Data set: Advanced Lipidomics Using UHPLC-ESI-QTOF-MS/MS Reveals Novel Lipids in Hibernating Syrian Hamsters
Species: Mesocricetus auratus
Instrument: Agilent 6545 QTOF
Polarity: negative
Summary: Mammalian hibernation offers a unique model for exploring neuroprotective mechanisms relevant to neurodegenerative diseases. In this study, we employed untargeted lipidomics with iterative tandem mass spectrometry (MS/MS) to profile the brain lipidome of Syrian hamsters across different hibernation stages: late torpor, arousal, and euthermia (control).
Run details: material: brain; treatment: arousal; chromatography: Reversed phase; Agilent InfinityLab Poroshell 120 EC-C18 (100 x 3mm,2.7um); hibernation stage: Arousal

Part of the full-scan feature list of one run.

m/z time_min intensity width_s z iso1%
473.399 12.03 5.9e4 22 1 31
844.687 12.03 3.2e4 3 1 55
846.660 12.03 2.0e4 3 - -
820.642 12.03 9.4e3 3 1 54
784.666 12.03 6.6e3 3 1 60
980.018 12.04 5.9e5 880 - -
711.556 12.04 3.1e4 3 1 50
882.702 12.05 9.8e3 3 1 53
698.629 12.05 7.4e3 3 1 54
845.635 12.05 7.4e3 3 - -
724.644 12.05 7.3e3 3 1 47
692.619 12.06 3.9e4 3 1 41
666.603 12.06 3.1e4 3 1 46
856.687 12.06 1.2e4 3 1 51
669.578 12.06 8.4e3 3 1 53
695.594 12.06 7.9e3 4 1 55
365.266 12.06 6.2e3 22 1 19
713.572 12.07 5.2e4 3 1 48
706.634 12.07 1.1e4 3 1 50
651.604 12.08 1.6e4 3 1 48
367.357 12.08 1.4e4 31 - -
814.678 12.09 1.7e5 3 1 47
850.654 12.09 4.7e4 2 1 45
956.701 12.09 1.7e4 3 1 49
896.679 12.09 5.4e3 3 1 51
1038.705 12.09 5.3e3 3 1 71
877.673 12.10 4.5e4 3 1 43
874.699 12.10 4.4e4 3 1 47
451.451 12.10 3.0e4 4 1 32
852.690 12.10 2.3e4 3 1 48
731.583 12.10 8.8e3 3 1 48
928.670 12.10 7.5e3 3 1 58
718.633 12.10 5.2e3 3 1 52
986.757 12.10 5.0e3 2 1 65
756.591 12.11 5.8e4 4 1 48
838.593 12.11 1.4e4 4 1 49
920.596 12.11 6.3e3 4 1 55
1012.773 12.11 5.6e3 2 1 68
915.688 12.11 5.3e3 3 1 58
826.679 12.11 6.5e5 3 1 53
889.674 12.11 1.8e5 3 1 48
862.655 12.11 1.5e5 3 1 50
886.699 12.11 1.5e5 3 1 50
968.702 12.11 5.5e4 3 1 52
940.670 12.11 2.9e4 3 1 54
782.606 12.11 2.5e4 4 1 48
687.556 12.11 2.2e4 3 1 44
908.680 12.11 2.2e4 3 1 50
1050.704 12.11 1.7e4 3 1 56
1072.686 12.11 1.2e4 3 1 60
986.660 12.11 1.1e4 3 1 64
990.682 12.11 1.0e4 3 1 55
958.628 12.11 8.0e3 3 1 60
1154.688 12.11 5.0e3 3 1 69
655.551 12.15 3.5e4 3 1 37
663.556 12.15 2.1e4 3 1 43
631.506 12.15 5.0e3 3 1 41
395.388 12.16 1.0e4 35 - -
681.567 12.16 6.6e4 3 - -
381.372 12.16 9.2e3 33 - -
657.522 12.16 7.8e3 3 1 48
870.704 12.18 6.3e4 3 1 51
846.658 12.18 1.6e4 3 1 50
810.682 12.18 1.5e4 3 1 52
873.679 12.18 1.2e4 3 1 54
952.706 12.18 7.0e3 3 1 54
708.587 12.18 5.2e3 2 - -
706.637 12.19 1.0e6 3 1 45
709.611 12.19 1.8e5 3 1 42
682.590 12.19 9.3e4 2 1 58
760.607 12.19 4.7e4 3 1 43
646.613 12.19 2.6e4 3 1 40
730.645 12.19 5.1e3 3 1 56
680.619 12.20 8.6e4 3 1 43
656.573 12.20 8.1e3 2 1 41
806.596 12.20 7.4e3 4 1 62
712.640 12.20 5.6e3 3 1 45
734.591 12.20 5.2e3 3 1 52
828.694 12.22 2.9e5 3 1 49
864.670 12.22 7.4e4 3 1 44
888.714 12.22 7.0e4 3 1 51
891.689 12.22 5.7e4 2 1 51
970.717 12.22 2.4e4 3 1 54
1052.719 12.22 9.2e3 3 1 60
942.685 12.22 8.9e3 3 1 54
910.695 12.22 8.2e3 3 1 57
1074.701 12.22 6.7e3 3 1 62
992.698 12.22 5.2e3 3 1 52
555.513 12.23 6.8e3 3 1 41
840.692 12.24 1.6e4 3 1 58
831.656 12.24 1.1e4 3 1 55
876.671 12.24 5.3e3 3 1 60
409.404 12.26 5.8e3 40 1 36
872.719 12.28 2.5e4 3 1 62
848.674 12.28 9.4e3 3 1 50
875.694 12.28 7.8e3 3 1 60
812.697 12.28 6.0e3 3 1 54
465.466 12.29 2.2e4 4 1 27
708.651 12.30 5.2e4 3 1 49
711.625 12.30 9.0e3 3 1 48
682.634 12.31 1.2e4 4 1 43
684.606 12.31 5.0e3 2 - -
715.587 12.31 1.5e4 4 1 51
720.650 12.33 1.9e4 3 1 53
694.634 12.34 3.3e4 3 1 46
726.660 12.34 1.2e4 3 1 47
697.609 12.34 9.0e3 3 1 47
842.708 12.36 5.6e3 3 1 57
854.708 12.36 6.9e3 3 1 60
784.621 12.37 8.2e3 4 1 53
691.587 12.40 1.7e4 4 1 42
683.582 12.43 1.4e4 3 1 51
709.598 12.43 1.2e4 4 1 42
696.649 12.45 6.2e3 4 1 43
479.482 12.48 1.9e4 5 1 31
708.651 12.49 5.3e4 3 1 47
711.625 12.49 1.3e4 3 1 50
684.604 12.49 7.5e3 3 1 43
740.675 12.49 5.8e3 3 1 43
778.589 12.58 1.0e4 87 - -
710.665 12.62 1.1e4 4 1 50
779.590 12.63 5.7e3 87 - -
754.691 12.64 7.9e3 5 1 63
493.497 12.68 9.3e3 5 1 35
507.513 12.89 8.1e3 5 1 37
738.697 12.95 8.1e3 5 1 46
782.723 12.96 8.7e3 5 1 52
441.032 13.24 4.9e3 350 - -
766.728 13.31 6.2e3 5 1 54
810.754 13.33 6.8e3 6 1 44
115.919 13.33 4.9e3 352 - -
775.612 13.55 3.3e4 107 1 54
325.183 14.49 1.8e4 360 - -
339.198 14.51 1.4e4 359 - -
236.077 14.71 5.8e3 425 - -
311.167 14.78 1.6e4 358 - -
996.009 16.48 7.6e3 351 - -
143.990 16.88 5.6e3 336 - -
141.016 17.94 7.6e4 360 - -
100.933 17.94 6.1e4 352 - -
101.933 17.94 7.0e3 352 - -
469.027 17.95 1.7e4 344 1 14
305.022 17.95 1.4e4 352 - -
387.025 17.96 2.1e4 351 1 11
511.016 17.96 1.6e4 327 1 14
593.019 17.96 1.6e4 313 1 16
675.022 17.96 1.1e4 278 1 16
799.012 17.96 1.0e4 273 1 22
717.010 17.96 6.7e3 178 1 17
429.013 17.96 5.5e3 337 - -
551.023 17.96 5.2e3 22 1 15
923.004 17.96 4.9e3 4 1 22
841.001 17.97 7.0e3 162 1 22
347.010 17.97 9.6e3 346 - -
127.055 18.00 1.6e4 4 1 4
119.924 18.01 9.4e3 6 - -
118.924 18.02 8.1e4 6 - -
152.992 18.04 1.3e4 3 - -
151.995 18.04 6.0e3 3 - -
102.976 18.06 2.2e4 5 - -
